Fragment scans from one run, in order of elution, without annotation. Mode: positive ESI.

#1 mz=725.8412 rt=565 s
234.179:1 337.110:1 438.294:1 447.291:1 563.382:1 722.521:1 723.499:1 725.841:100

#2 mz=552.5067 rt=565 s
252.268:6 262.252:20 263.241:20 268.274:6 280.266:80 281.269:12 282.270:5 298.276:18 534.493:13 550.636:100

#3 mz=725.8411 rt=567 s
117.090:1 337.103:1 351.231:1 365.139:1 409.272:1 679.474:1 710.473:1 725.841:100

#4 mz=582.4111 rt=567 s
251.777:1 284.812:1 579.428:1 580.408:2 580.462:2 582.410:100

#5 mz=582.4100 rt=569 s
82.944:1 579.447:1 580.422:1 582.409:100

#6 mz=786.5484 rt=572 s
167.141:1 184.072:2 604.535:1 783.544:3 783.587:3 783.881:5 784.217:3 784.544:2 784.596:1 786.551:100

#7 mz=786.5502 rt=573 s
117.092:1 294.245:1 604.522:1 621.417:1 783.550:2 783.601:1 783.884:3 784.222:2 784.539:1 786.551:100

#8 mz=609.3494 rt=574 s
149.132:6 205.194:10 423.367:35 424.373:14 606.446:5 607.287:4 607.333:37 607.426:5 607.466:10 609.351:100

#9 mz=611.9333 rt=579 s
184.895:2 609.347:33 610.353:18 611.934:100

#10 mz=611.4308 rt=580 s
189.164:2 205.197:2 608.343:2 609.345:35 609.441:2 611.432:100

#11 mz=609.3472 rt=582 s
161.017:2 184.889:2 219.175:4 423.364:3 606.368:2 606.437:2 606.509:10 607.331:35 607.516:8 609.347:100

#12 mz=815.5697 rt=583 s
166.127:1 278.251:2 314.268:2 337.112:2 634.585:9 635.590:2 636.581:2 652.587:6 813.457:2 815.572:100

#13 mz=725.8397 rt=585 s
409.272:1 554.372:1 723.493:1 725.839:100

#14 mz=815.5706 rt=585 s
261.224:1 278.250:2 279.234:1 337.109:1 598.556:1 634.584:5 635.589:3 652.592:2 653.599:2 815.570:100

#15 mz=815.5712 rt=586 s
260.237:1 278.252:1 296.260:1 356.359:1 634.581:3 635.594:1 652.593:2 653.597:2 815.570:100

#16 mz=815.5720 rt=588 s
634.583:1 815.570:100

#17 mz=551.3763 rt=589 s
175.072:16 249.061:15 264.272:50 282.280:25 313.196:15 548.409:12 549.399:12 551.379:100

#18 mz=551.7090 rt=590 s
365.142:12 539.269:12 548.472:15 549.338:9 551.708:100

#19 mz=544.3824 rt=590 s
174.071:6 261.149:100 262.150:12 337.114:6 389.254:7 411.367:8 447.298:7 494.017:5

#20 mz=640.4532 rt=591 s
337.106:3 411.369:5 636.943:3 637.452:3 637.681:3 640.451:100

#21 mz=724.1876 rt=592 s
99.080:56 117.090:63 337.104:59 380.249:71 409.270:100 411.368:62 621.422:58 640.942:58 679.474:65 721.547:62

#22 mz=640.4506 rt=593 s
283.263:1 325.203:1 637.187:2 637.443:6 637.719:1 638.460:1 640.452:100

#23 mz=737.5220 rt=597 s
250.248:8 262.254:100 280.268:9 496.328:6 525.360:6 544.516:25 562.522:14 734.838:10 735.166:16 735.505:15

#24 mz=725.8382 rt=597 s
117.091:1 157.123:1 262.256:1 337.106:1 447.295:1 544.512:1 679.464:1 723.588:1 724.251:1 725.838:100

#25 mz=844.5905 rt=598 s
337.104:1 677.482:1 841.589:12 841.924:22 842.261:12 842.591:7 842.922:2 844.590:100

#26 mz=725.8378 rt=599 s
87.043:1 99.080:1 117.091:1 175.135:1 337.104:1 447.297:1 467.807:1 563.381:1 724.232:1 725.838:100

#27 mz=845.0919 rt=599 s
337.110:1 725.506:1 783.214:1 841.589:7 841.923:12 842.260:10 842.590:6 842.930:2 843.582:8 845.092:100

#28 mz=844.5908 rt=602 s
117.093:1 337.104:1 563.396:1 841.586:5 841.926:7 842.260:5 842.591:3 842.927:1 844.591:100

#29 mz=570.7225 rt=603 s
264.261:4 282.280:11 300.291:5 337.113:5 554.518:4 570.720:100

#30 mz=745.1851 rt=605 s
190.903:2 299.058:2 355.081:2 411.375:3 725.508:4 725.841:2 726.508:3 743.573:6 745.185:100

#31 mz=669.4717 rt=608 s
173.153:1 337.114:1 359.033:1 365.131:1 666.536:1 667.447:1 669.472:100

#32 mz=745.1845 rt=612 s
115.077:1 186.121:1 337.107:1 396.372:1 597.323:1 725.507:1 725.831:1 743.523:1 743.585:2 745.184:100

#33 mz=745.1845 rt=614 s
117.093:1 261.135:1 264.270:1 337.107:1 369.354:1 467.319:1 737.523:1 743.526:1 743.609:1 745.184:100

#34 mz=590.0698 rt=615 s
117.958:2 142.938:9 203.093:2 232.114:3 305.175:2 333.203:2 590.067:100

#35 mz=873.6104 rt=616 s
505.342:1 873.611:100

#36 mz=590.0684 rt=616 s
95.086:2 115.074:2 142.939:20 174.073:2 177.125:2 249.062:2 305.168:2 511.285:3 587.546:2 590.068:100

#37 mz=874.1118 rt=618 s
175.133:1 389.254:1 423.323:1 563.389:1 737.517:1 872.604:4 874.112:100

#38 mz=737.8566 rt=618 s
117.091:68 380.246:55 389.252:55 409.266:73 438.291:100 447.294:48 467.312:91 496.333:85 525.356:69 583.395:47

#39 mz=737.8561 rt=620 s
380.249:88 389.253:51 409.268:88 438.289:100 438.792:44 447.296:43 467.309:87 467.813:57 496.331:74 525.352:71

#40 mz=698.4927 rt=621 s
117.958:1 337.105:2 417.226:2 694.974:2 695.239:2 695.480:5 698.493:100

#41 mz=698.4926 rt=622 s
173.155:1 355.068:1 401.227:1 695.231:2 695.477:2 695.556:1 695.962:1 698.491:100

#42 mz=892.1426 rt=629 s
117.089:27 186.123:32 355.071:100 356.070:27 389.253:33 505.336:29 563.382:27 621.419:25 679.462:27 737.507:33

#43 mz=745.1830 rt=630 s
115.076:1 117.090:1 174.072:1 175.134:1 186.124:1 203.095:1 337.105:1 438.288:1 496.326:1 745.183:100

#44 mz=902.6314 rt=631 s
99.080:1 175.132:1 337.111:1 744.849:1 745.199:1 902.631:100

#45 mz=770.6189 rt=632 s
250.254:8 262.253:100 263.257:26 560.540:10 572.550:26 573.545:17 590.561:13 591.552:10 745.520:10 756.483:9

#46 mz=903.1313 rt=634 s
99.079:1 680.473:1 745.191:1 901.609:2 903.132:100

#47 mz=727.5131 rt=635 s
108.085:16 115.076:12 117.090:31 137.106:11 157.122:13 175.132:15 233.176:13 505.336:14 621.423:13 727.511:100

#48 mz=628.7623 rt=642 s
117.959:4 174.072:2 203.092:2 249.063:2 261.133:2 317.175:9 318.174:3 355.074:2 505.343:2 628.763:100

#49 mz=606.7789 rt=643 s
87.043:57 115.075:64 117.090:100 117.959:83 137.103:52 157.123:55 158.986:44 175.132:90 227.129:41 603.458:38

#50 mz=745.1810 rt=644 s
87.043:1 115.075:1 117.090:3 173.152:2 174.071:2 175.132:3 563.385:2 622.033:2 737.508:1 745.182:100

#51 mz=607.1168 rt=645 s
101.057:26 101.096:20 115.073:28 117.089:100 117.958:42 157.122:18 175.132:22 260.235:25 355.075:23 605.426:32

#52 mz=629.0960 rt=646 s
117.959:1 203.095:1 233.110:2 249.061:2 355.068:1 447.292:2 505.337:2 563.385:1 621.422:1 629.097:100

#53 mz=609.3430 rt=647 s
108.085:5 115.075:6 117.090:11 117.958:4 119.955:4 157.121:3 175.133:10 355.069:5 607.326:35 609.342:100

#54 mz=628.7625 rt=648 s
155.076:1 174.071:2 175.069:2 203.091:2 249.065:2 307.109:2 319.188:2 355.075:2 389.254:1 628.762:100

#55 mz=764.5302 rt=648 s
158.990:2 232.115:2 299.168:2 467.306:3 496.327:2 583.398:3 737.508:2 745.171:5 761.519:2 764.530:100

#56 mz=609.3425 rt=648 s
99.078:5 101.096:3 108.084:4 115.075:5 117.091:9 137.104:5 355.067:4 563.391:3 607.327:26 609.342:100

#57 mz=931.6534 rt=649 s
930.511:2 931.649:93 932.152:100

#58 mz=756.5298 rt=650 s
117.091:6 380.244:5 389.250:5 409.269:13 438.286:6 467.311:11 496.337:7 525.348:6 554.372:5 756.532:100

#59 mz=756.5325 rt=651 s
380.749:8 389.253:10 438.290:16 447.297:7 467.312:14 467.812:7 496.332:15 496.834:7 754.521:9 756.532:100

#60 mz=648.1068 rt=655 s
203.091:3 307.193:3 337.105:61 338.115:9 416.248:3 447.291:4 645.507:4 648.109:100

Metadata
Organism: Homo sapiens
Instrument: maXis
Treatment: after probiotic supplement
Method: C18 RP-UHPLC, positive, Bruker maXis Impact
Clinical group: pregnant
Material: rectal swab
Project: Seed - Probiotic Supplement During Pregnancy
